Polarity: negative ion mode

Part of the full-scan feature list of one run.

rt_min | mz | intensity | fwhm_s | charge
15.42 | 197.856 | 2.0e1 | 5 | -
15.42 | 408.672 | 1.2e1 | 8 | -
15.43 | 274.791 | 3.6e1 | 11 | -
15.43 | 827.463 | 1.7e1 | 4 | -
15.43 | 839.512 | 1.5e1 | 2 | -
15.43 | 763.480 | 1.5e1 | 3 | -
15.44 | 135.900 | 1.2e1 | 6 | -
15.45 | 275.792 | 1.6e1 | 5 | -
15.45 | 141.926 | 1.2e1 | 4 | -
15.46 | 761.475 | 4.1e1 | 3 | -
15.46 | 293.179 | 3.3e1 | 5 | -
15.46 | 183.859 | 1.4e1 | 3 | -
15.47 | 374.710 | 1.8e1 | 4 | -
15.47 | 306.750 | 8.1e0 | 3 | -
15.47 | 485.283 | 2.1e1 | 5 | -
15.48 | 272.793 | 2.6e1 | 19 | -
15.48 | 290.788 | 1.9e1 | 7 | -
15.49 | 184.863 | 2.8e1 | 12 | -
15.50 | 849.487 | 3.9e1 | 6 | -
15.50 | 316.786 | 1.6e1 | 5 | -
15.50 | 806.493 | 1.2e1 | 3 | -
15.51 | 136.895 | 3.7e1 | 3 | -
15.51 | 627.448 | 2.8e1 | 7 | -
15.51 | 102.936 | 2.0e1 | 15 | -
15.52 | 325.190 | 3.3e1 | 10 | -
15.52 | 176.859 | 1.6e1 | 7 | -
15.52 | 123.903 | 1.1e1 | 7 | -
15.53 | 777.464 | 9.1e0 | 5 | -
15.53 | 217.856 | 2.2e1 | 7 | -
15.53 | 698.519 | 8.1e0 | 5 | -
15.54 | 118.926 | 3.0e1 | 15 | -
15.54 | 390.699 | 1.5e1 | 5 | -
15.54 | 167.870 | 1.1e1 | 5 | -
15.55 | 1002.274 | 8.1e0 | 5 | -
15.56 | 292.774 | 1.0e1 | 4 | -
15.56 | 789.457 | 7.1e0 | 3 | -
15.57 | 174.863 | 3.3e1 | 15 | -
15.57 | 210.824 | 1.5e1 | 9 | -
15.58 | 201.856 | 3.9e1 | 11 | -
15.58 | 308.758 | 2.3e1 | 8 | -
15.58 | 169.874 | 1.2e1 | 4 | -
15.58 | 197.856 | 2.7e1 | 6 | -
15.59 | 293.178 | 3.5e1 | 9 | -
15.59 | 713.172 | 3.2e1 | 4 | -
15.59 | 308.751 | 2.5e1 | 9 | -
15.59 | 202.862 | 1.5e1 | 8 | -
15.60 | 283.777 | 1.5e1 | 5 | -
15.60 | 198.864 | 1.4e1 | 3 | -
15.60 | 837.430 | 1.4e1 | 4 | -
15.63 | 276.787 | 2.7e1 | 5 | -
15.63 | 217.858 | 2.1e1 | 4 | -
15.64 | 114.935 | 4.2e1 | 35 | -
15.64 | 272.788 | 2.1e1 | 7 | -
15.65 | 341.714 | 8.6e0 | 6 | -
15.66 | 381.280 | 2.3e1 | 5 | -
15.66 | 299.772 | 2.0e1 | 3 | -
15.68 | 375.721 | 1.4e1 | 4 | -
15.68 | 451.332 | 1.2e1 | 5 | -
15.68 | 284.790 | 9.1e0 | 4 | -
15.69 | 486.300 | 1.2e1 | 7 | -
15.69 | 118.931 | 2.5e1 | 4 | -
15.69 | 208.832 | 1.8e1 | 6 | -
15.69 | 220.825 | 9.7e0 | 5 | -
15.70 | 263.156 | 1.3e1 | 6 | -
15.70 | 210.823 | 1.3e1 | 4 | -
15.71 | 283.772 | 1.5e1 | 6 | -
15.71 | 421.230 | 9.4e0 | 5 | -
15.73 | 374.712 | 2.6e1 | 3 | -
15.73 | 208.827 | 2.1e1 | 5 | -
15.73 | 102.932 | 1.9e1 | 7 | -
15.73 | 823.480 | 1.0e1 | 3 | -
15.74 | 184.863 | 3.6e1 | 6 | -
15.75 | 293.183 | 3.3e1 | 4 | -
15.75 | 123.903 | 1.1e1 | 7 | -
15.75 | 189.855 | 9.1e0 | 6 | -
15.78 | 118.930 | 2.6e1 | 4 | -
15.78 | 306.750 | 1.4e1 | 10 | -
15.78 | 531.118 | 1.3e1 | 6 | -
15.79 | 406.265 | 2.9e1 | 4 | -
15.79 | 102.938 | 2.1e1 | 8 | -
15.80 | 299.774 | 1.9e1 | 5 | -
15.80 | 136.892 | 3.7e1 | 11 | -
15.80 | 429.086 | 1.5e1 | 7 | -
15.81 | 926.227 | 1.9e1 | 2 | -
15.82 | 357.158 | 3.8e1 | 6 | -
15.82 | 356.159 | 2.8e1 | 4 | -
15.82 | 174.865 | 2.0e1 | 16 | -
15.82 | 684.519 | 7.2e0 | 6 | -
15.83 | 235.829 | 1.2e1 | 3 | -
15.84 | 276.784 | 1.6e1 | 9 | -
15.85 | 274.790 | 2.4e1 | 10 | -
15.85 | 374.718 | 2.0e1 | 7 | -
15.85 | 197.860 | 2.0e1 | 5 | -
15.85 | 263.167 | 2.0e1 | 4 | -
15.85 | 310.750 | 1.7e1 | 5 | -
15.85 | 383.702 | 1.6e1 | 3 | -
15.85 | 220.828 | 1.2e1 | 5 | -
15.85 | 505.195 | 1.2e1 | 4 | -
15.85 | 123.900 | 8.2e0 | 7 | -
15.85 | 455.078 | 7.1e0 | 3 | -
15.86 | 409.274 | 4.2e1 | 5 | -
15.86 | 210.826 | 1.2e1 | 8 | -
15.86 | 265.142 | 8.1e0 | 9 | -
15.87 | 118.930 | 2.7e1 | 6 | -
15.87 | 374.712 | 2.2e1 | 7 | -
15.88 | 787.494 | 3.8e1 | 4 | -
15.88 | 851.512 | 2.5e1 | 4 | -
15.88 | 806.502 | 1.8e1 | 3 | -
15.88 | 495.345 | 7.1e0 | 4 | -
15.89 | 136.893 | 3.7e1 | 8 | -
15.90 | 925.218 | 1.8e1 | 6 | -
15.90 | 645.524 | 9.0e0 | 5 | -
15.91 | 235.816 | 9.9e0 | 7 | -
15.91 | 457.321 | 1.1e1 | 4 | -
15.92 | 683.528 | 1.8e1 | 2 | -
15.92 | 407.264 | 1.3e1 | 5 | -
15.92 | 311.168 | 7.1e0 | 4 | -
15.92 | 120.902 | 7.1e0 | 4 | -
15.94 | 308.754 | 2.4e1 | 5 | -
15.94 | 176.860 | 1.7e1 | 6 | -
15.94 | 169.876 | 1.6e1 | 12 | -
15.94 | 926.225 | 1.2e1 | 4 | -
15.95 | 713.182 | 2.6e1 | 12 | -
15.95 | 272.794 | 2.1e1 | 5 | -
15.95 | 222.845 | 1.4e1 | 3 | -
15.96 | 184.863 | 3.5e1 | 12 | -
15.96 | 925.244 | 2.0e1 | 4 | -
15.96 | 236.822 | 1.6e1 | 6 | -
15.96 | 118.902 | 1.5e1 | 7 | -
15.96 | 387.700 | 1.1e1 | 3 | -
15.97 | 406.273 | 3.5e1 | 15 | -
15.98 | 218.830 | 2.8e1 | 5 | -
15.98 | 499.364 | 2.7e1 | 5 | -
15.98 | 118.927 | 2.2e1 | 6 | -
15.98 | 807.479 | 1.9e1 | 5 | -
15.99 | 926.247 | 2.2e1 | 9 | -
15.99 | 284.795 | 1.4e1 | 5 | -
15.99 | 407.266 | 1.3e1 | 4 | -
16.00 | 836.512 | 3.6e1 | 4 | -
16.00 | 217.852 | 1.2e1 | 4 | -
16.01 | 325.187 | 3.4e1 | 8 | -
16.01 | 714.192 | 2.2e1 | 4 | -
16.01 | 358.721 | 9.1e0 | 7 | -
16.01 | 667.500 | 9.1e0 | 5 | -
16.02 | 383.720 | 1.8e1 | 6 | -
16.02 | 409.278 | 3.1e1 | 4 | -
16.02 | 267.789 | 1.0e1 | 6 | -
16.03 | 709.561 | 1.7e1 | 2 | -
16.04 | 263.169 | 1.6e1 | 5 | -
16.04 | 355.162 | 1.5e1 | 5 | -
16.05 | 409.269 | 2.7e1 | 4 | -
16.05 | 198.864 | 2.0e1 | 5 | -
16.05 | 135.892 | 1.3e1 | 15 | -
16.05 | 178.847 | 1.1e1 | 8 | -
16.06 | 272.790 | 2.0e1 | 4 | -
16.06 | 374.720 | 1.7e1 | 7 | -
16.06 | 195.812 | 7.1e0 | 5 | -
16.07 | 102.937 | 1.9e1 | 12 | -
16.07 | 726.445 | 1.1e1 | 3 | -
16.08 | 197.855 | 1.9e1 | 4 | -
16.08 | 481.336 | 1.6e1 | 3 | -
16.08 | 569.369 | 1.2e1 | 5 | -
16.08 | 184.861 | 3.6e1 | 4 | -
16.08 | 713.470 | 1.2e1 | 4 | -
16.09 | 184.866 | 3.5e1 | 8 | -
16.09 | 833.500 | 3.0e1 | 4 | -
16.09 | 218.824 | 2.8e1 | 4 | -
16.09 | 283.786 | 1.9e1 | 8 | -
16.09 | 183.854 | 1.9e1 | 8 | -
16.10 | 341.716 | 7.1e0 | 5 | -
16.11 | 325.188 | 3.2e1 | 15 | -
16.11 | 309.745 | 6.1e0 | 5 | -
16.12 | 805.601 | 1.2e1 | 4 | -
16.12 | 210.825 | 1.1e1 | 7 | -
16.12 | 709.563 | 1.1e1 | 4 | -
16.12 | 667.506 | 9.1e0 | 3 | -
16.13 | 125.929 | 3.5e1 | 12 | -
16.13 | 655.492 | 3.4e1 | 7 | -
16.13 | 355.155 | 1.3e1 | 5 | -
16.16 | 485.293 | 3.0e1 | 11 | -
16.16 | 406.268 | 2.8e1 | 14 | -
16.16 | 202.859 | 2.4e1 | 6 | -
16.16 | 272.789 | 2.0e1 | 4 | -
16.16 | 185.869 | 1.2e1 | 6 | -
16.17 | 759.593 | 8.1e0 | 6 | -
16.17 | 936.377 | 6.1e0 | 4 | -
16.18 | 201.858 | 4.0e1 | 14 | -
16.18 | 135.897 | 1.0e1 | 5 | -
16.18 | 421.230 | 8.1e0 | 4 | -
16.19 | 263.165 | 2.2e1 | 12 | -
16.19 | 374.709 | 1.4e1 | 4 | -
16.19 | 235.819 | 2.2e1 | 7 | -
16.20 | 764.591 | 1.1e1 | 6 | -
16.21 | 482.335 | 2.9e1 | 5 | -
16.21 | 925.235 | 2.1e1 | 4 | -
16.21 | 160.842 | 1.0e1 | 6 | -
16.22 | 125.927 | 3.1e1 | 9 | -
16.22 | 383.718 | 1.3e1 | 5 | -
16.22 | 276.778 | 6.1e0 | 5 | -
16.23 | 218.825 | 3.1e1 | 10 | -
